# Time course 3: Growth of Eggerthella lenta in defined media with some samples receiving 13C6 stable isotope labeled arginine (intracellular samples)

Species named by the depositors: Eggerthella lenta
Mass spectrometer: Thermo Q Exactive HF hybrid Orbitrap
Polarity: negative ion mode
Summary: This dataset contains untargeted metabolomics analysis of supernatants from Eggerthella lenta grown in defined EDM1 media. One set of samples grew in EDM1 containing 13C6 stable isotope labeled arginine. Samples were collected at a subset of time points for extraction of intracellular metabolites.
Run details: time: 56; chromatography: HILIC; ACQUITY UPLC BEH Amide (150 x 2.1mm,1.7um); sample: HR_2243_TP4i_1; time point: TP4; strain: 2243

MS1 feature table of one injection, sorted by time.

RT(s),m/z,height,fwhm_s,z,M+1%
437,116.9060,6.2e4,7,-,-
437,214.8596,2.2e4,20,-,-
437,372.8085,1.9e4,12,-,-
437,170.8710,1.4e4,8,-,-
437,268.8776,1.3e4,3,-,-
437,216.8539,1.8e5,23,-,-
437,161.9137,1.2e5,23,-,-
437,244.8488,1.1e5,21,-,-
437,294.8312,8.7e4,20,-,-
437,169.8340,8.4e4,8,-,-
437,201.8592,7.6e4,21,-,-
437,160.9356,7.0e4,27,-,-
437,194.9243,4.6e4,35,-,-
437,325.8626,4.2e4,17,-,-
437,229.8744,4.0e4,25,-,-
437,198.8646,3.2e4,19,-,-
437,221.8426,2.9e4,11,-,-
437,174.9562,2.9e4,33,-,-
437,245.8491,2.7e4,24,-,-
437,218.8536,2.6e4,10,-,-
437,261.8512,2.4e4,19,-,-
437,138.8900,2.1e4,5,-,-
437,277.8286,2.0e4,16,-,-
437,243.8995,2.0e4,8,-,-
437,307.8565,1.8e4,10,-,-
437,182.8966,1.8e4,29,-,-
437,314.8349,1.6e4,8,-,-
437,170.8334,1.6e4,8,-,-
437,196.8533,1.5e4,7,-,-
437,209.9191,1.4e4,8,-,-
437,342.8550,1.4e4,11,-,-
437,293.1763,1.3e4,7,-,-
437,137.0244,1.3e4,17,-,-
437,137.8984,1.3e4,7,-,-
438,234.8200,9.8e4,9,-,-
438,115.9161,7.5e4,19,-,-
438,167.8368,7.0e4,6,-,-
438,165.8945,6.8e4,12,-,-
438,134.8653,6.8e4,5,-,-
438,180.8997,5.2e4,34,-,-
438,313.8370,4.4e4,10,-,-
438,217.8542,4.1e4,12,-,-
438,90.9336,3.6e4,23,-,-
438,171.8315,3.3e4,8,-,-
438,311.8337,3.1e4,6,-,-
438,236.8173,2.7e4,7,-,-
438,121.9047,2.5e4,16,-,-
438,194.8558,2.1e4,13,-,-
438,134.9226,2.0e4,28,-,-
438,162.9138,1.6e4,23,-,-
438,195.9137,1.4e4,15,-,-
438,340.8592,1.3e4,5,-,-
439,144.9548,1.2e5,14,-,-
439,199.8512,7.0e4,23,-,-
439,207.9188,2.5e4,29,-,-
439,338.8593,2.2e4,7,-,-
439,331.9330,1.6e4,16,-,-
439,363.9441,1.4e4,22,-,-
439,307.8810,1.3e4,7,-,-
440,156.0131,3.2e4,4,-,-
441,144.8905,1.3e5,7,-,-
441,90.9874,3.9e4,15,-,-
441,159.9392,2.1e4,28,-,-
441,128.0085,2.0e4,37,-,-
441,164.0353,1.5e4,13,-,-
441,186.9340,1.3e4,7,-,-
441,273.8913,1.8e5,22,-,-
441,177.9032,1.7e5,31,-,-
441,130.0510,1.6e5,6,-,-
441,223.9087,1.5e5,31,-,-
441,293.9743,1.1e5,3,-,-
441,215.8769,9.3e4,30,-,-
441,157.9313,6.6e4,9,-,-
441,148.0438,5.3e4,4,-,-
441,192.9114,5.3e4,30,-,-
441,230.9665,5.1e4,3,-,-
441,75.0088,5.1e4,20,-,-
441,292.9667,5.0e4,3,-,-
441,119.0350,4.7e4,25,-,-
441,295.9747,4.3e4,5,-,-
441,97.9314,3.2e4,30,-,-
441,240.8711,3.2e4,22,-,-
441,338.9722,2.5e4,3,-,-
441,238.8703,2.2e4,19,-,-
441,283.9457,1.9e4,3,-,-
441,297.9702,1.8e4,3,-,-
441,299.9193,1.7e4,11,-,-
441,135.9025,1.5e4,28,-,-
441,363.9624,1.3e4,3,-,-
441,271.8969,1.3e4,4,-,-
442,160.0615,1.3e5,4,-,-
442,196.9032,4.3e4,22,-,-
442,171.9107,3.3e4,21,-,-
442,275.8879,1.8e4,32,-,-
442,184.8898,1.6e4,10,-,-
442,194.9557,1.3e4,17,-,-
443,338.7956,1.3e4,14,-,-
444,340.7966,2.0e4,13,-,-
444,144.9118,1.9e4,20,-,-
444,85.9466,1.4e4,8,-,-
444,220.1207,1.3e4,3,-,-
445,100.9362,1.5e5,3,-,-
445,118.9269,1.2e5,31,-,-
445,100.9383,7.1e4,3,-,-
445,144.9302,5.9e4,19,-,-
445,201.9062,5.2e4,22,-,-
445,133.0667,4.2e4,36,-,-
445,100.9408,2.7e4,8,-,-
445,202.8576,2.2e4,18,-,-
445,84.9387,2.1e4,29,-,-
445,145.0507,1.9e4,28,-,-
445,262.9121,1.6e4,13,-,-
445,243.8996,1.6e4,4,-,-
445,119.0235,1.5e4,31,-,-
445,281.9502,1.4e4,3,-,-
445,333.8963,1.4e4,19,-,-
446,115.9256,9.0e4,22,-,-
446,100.9262,7.3e4,13,-,-
446,164.9570,4.3e4,18,-,-
446,128.9286,3.3e4,18,-,-
446,100.9400,3.0e4,15,-,-
446,310.8422,2.8e4,12,-,-
446,284.8417,2.2e4,6,-,-
446,136.9099,2.1e4,34,-,-
446,174.8873,2.0e4,27,-,-
446,134.8921,1.9e4,11,-,-
446,209.9192,1.8e4,8,-,-
446,168.9811,1.7e4,21,-,-
446,114.0197,1.6e4,26,-,-
446,307.8563,1.5e4,14,-,-
446,340.8593,1.4e4,6,-,-
446,143.9157,6.5e4,28,-,-
446,100.9376,6.3e4,15,-,-
446,234.8200,5.0e4,9,-,-
446,313.8369,4.9e4,13,-,-
446,148.9188,2.7e4,7,-,-
446,295.8313,2.2e4,24,-,-
446,170.8334,2.1e4,8,-,-
446,128.0618,2.1e4,27,-,-
446,379.8215,1.7e4,11,-,-
446,236.8175,1.6e4,10,-,-
446,172.8680,1.3e4,7,-,-
447,115.9445,1.7e5,11,-,-
447,116.9526,6.1e4,13,-,-
447,169.8340,3.9e4,11,-,-
447,116.9448,1.9e4,13,-,-
447,171.8316,1.8e4,9,-,-
447,338.8598,1.5e4,12,-,-
447,200.8902,1.4e4,6,-,-
447,113.9040,1.3e4,22,-,-
448,335.8914,1.4e5,26,1,13
448,144.9563,1.1e5,7,-,-
448,229.9012,4.9e4,24,-,-
448,131.0350,2.9e4,24,-,-
448,167.8367,2.8e4,8,-,-
448,136.8631,2.2e4,11,-,-
448,116.8985,1.9e4,20,-,-
448,178.0511,1.8e4,36,-,-
448,134.9239,1.8e4,11,-,-
448,337.7969,1.5e4,8,-,-
448,148.9390,1.4e4,7,-,-
448,312.8365,1.8e5,13,-,-
448,118.9242,1.8e5,33,-,-
448,130.0509,1.5e5,8,-,-
448,132.8679,6.5e4,12,-,-
448,144.9166,5.7e4,19,-,-
448,256.8466,3.2e4,26,-,-
448,142.9818,2.7e4,31,-,-
448,80.9749,2.5e4,26,-,-
448,115.9296,2.2e4,4,-,-
448,100.6487,1.8e4,15,-,-
448,194.9113,1.4e4,17,-,-
448,145.4161,1.4e4,15,-,-
448,330.8998,1.3e4,10,-,-
448,329.8390,1.3e4,5,-,-
448,388.8424,1.3e4,12,-,-
448,144.4333,1.3e4,12,-,-
449,239.9032,1.0e5,21,-,-
449,134.8653,6.5e4,10,-,-
449,116.9047,6.3e4,6,-,-
449,237.8714,2.1e4,13,-,-
450,115.9250,1.4e5,22,-,-
450,144.8920,9.8e4,19,-,-
450,115.9264,8.6e4,4,-,-
450,134.8663,3.7e4,10,-,-
450,403.8788,3.7e4,13,-,-
450,100.9526,1.6e5,13,-,-
451,116.9331,3.0e4,7,-,-
451,101.2198,1.4e4,11,-,-
451,98.9414,1.3e4,10,-,-
453,234.8724,1.8e4,22,-,-
453,195.9136,1.3e4,4,-,-
453,170.8709,1.3e4,12,-,-
453,285.9088,1.3e5,26,-,-
453,116.9347,1.8e4,7,-,-
454,100.9305,4.9e4,4,-,-
454,171.9470,4.4e4,20,-,-
454,144.8935,3.8e4,11,-,-
454,385.8686,1.4e4,12,-,-
455,195.9059,1.3e5,31,-,-
